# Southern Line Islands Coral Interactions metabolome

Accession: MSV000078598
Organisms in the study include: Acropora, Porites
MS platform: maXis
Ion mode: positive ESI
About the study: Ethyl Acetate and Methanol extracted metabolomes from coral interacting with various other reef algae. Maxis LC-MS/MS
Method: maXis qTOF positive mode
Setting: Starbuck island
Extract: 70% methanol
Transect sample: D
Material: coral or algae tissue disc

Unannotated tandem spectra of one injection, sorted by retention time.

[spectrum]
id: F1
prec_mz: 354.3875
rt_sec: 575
mass	INTENSITY
140.141	0.42
145.100	0.38
150.136	0.43
158.153	0.66
203.088	0.39
209.077	0.40
217.157	0.44
243.290	0.39
284.296	1.00
295.121	0.43

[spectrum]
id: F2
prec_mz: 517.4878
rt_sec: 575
mass	INTENSITY
109.106	0.38
191.100	0.43
226.950	0.88
250.141	1.00
278.141	0.85
296.143	0.59
380.789	0.42
431.381	0.44
514.527	0.84
515.442	0.73

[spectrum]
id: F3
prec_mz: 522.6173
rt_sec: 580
mass	INTENSITY
109.104	0.85
118.078	0.87
166.130	0.78
221.121	0.76
251.144	1.00
283.263	0.82
294.162	0.75
313.163	0.78
489.458	0.97
520.371	0.87

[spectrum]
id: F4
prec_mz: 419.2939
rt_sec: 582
mass	INTENSITY
198.114	0.46
205.096	0.47
293.134	1.00
349.190	0.75
361.227	0.54
371.246	0.48
417.180	0.43
417.253	0.91
417.302	0.45
417.378	0.61

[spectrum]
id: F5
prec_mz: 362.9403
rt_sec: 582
mass	INTENSITY
151.046	0.23
158.963	0.47
164.082	0.22
167.987	0.20
193.087	0.22
226.947	0.34
293.135	0.22
361.155	0.34
361.223	0.47
361.271	1.00

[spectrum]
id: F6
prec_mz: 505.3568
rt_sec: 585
mass	INTENSITY
239.247	0.48
390.266	0.45
393.233	0.49
405.222	0.45
445.358	0.43
502.388	0.60
502.481	0.45
503.283	0.69
503.356	0.48
503.402	1.00

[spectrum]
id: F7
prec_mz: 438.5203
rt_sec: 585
mass	INTENSITY
121.101	0.95
141.055	0.62
151.119	0.78
174.030	0.67
181.087	0.63
251.126	0.71
270.322	0.94
352.247	0.68
435.250	0.67
436.261	1.00

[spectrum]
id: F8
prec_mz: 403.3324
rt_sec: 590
mass	INTENSITY
137.098	0.81
228.181	0.72
235.894	0.65
263.164	0.80
291.121	0.86
331.203	0.69
335.183	0.66
346.245	0.66
401.226	0.95
401.306	1.00

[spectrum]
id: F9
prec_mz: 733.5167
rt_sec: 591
mass	INTENSITY
226.949	0.52
310.307	0.30
466.536	1.00
467.539	0.36
519.378	0.33
561.331	0.33
562.353	0.26
730.596	0.27
731.519	0.29
732.000	0.26

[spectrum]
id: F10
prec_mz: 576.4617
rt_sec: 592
mass	INTENSITY
226.951	0.71
263.122	0.63
323.198	0.67
332.270	0.57
466.541	1.00
529.485	0.80
573.420	0.63
573.492	0.60
574.400	0.75
574.454	0.90

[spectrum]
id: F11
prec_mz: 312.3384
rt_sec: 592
mass	INTENSITY
109.099	0.81
125.022	0.78
161.099	0.85
171.113	0.81
184.108	0.89
200.110	0.85
204.074	0.85
209.129	1.00
266.286	0.91
310.297	0.76

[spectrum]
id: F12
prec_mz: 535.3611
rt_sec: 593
mass	INTENSITY
123.115	0.41
282.311	1.00
307.142	0.51
492.545	0.97
520.550	0.50
532.332	0.49
532.428	0.46
533.312	0.59
533.350	0.67
535.369	1.00
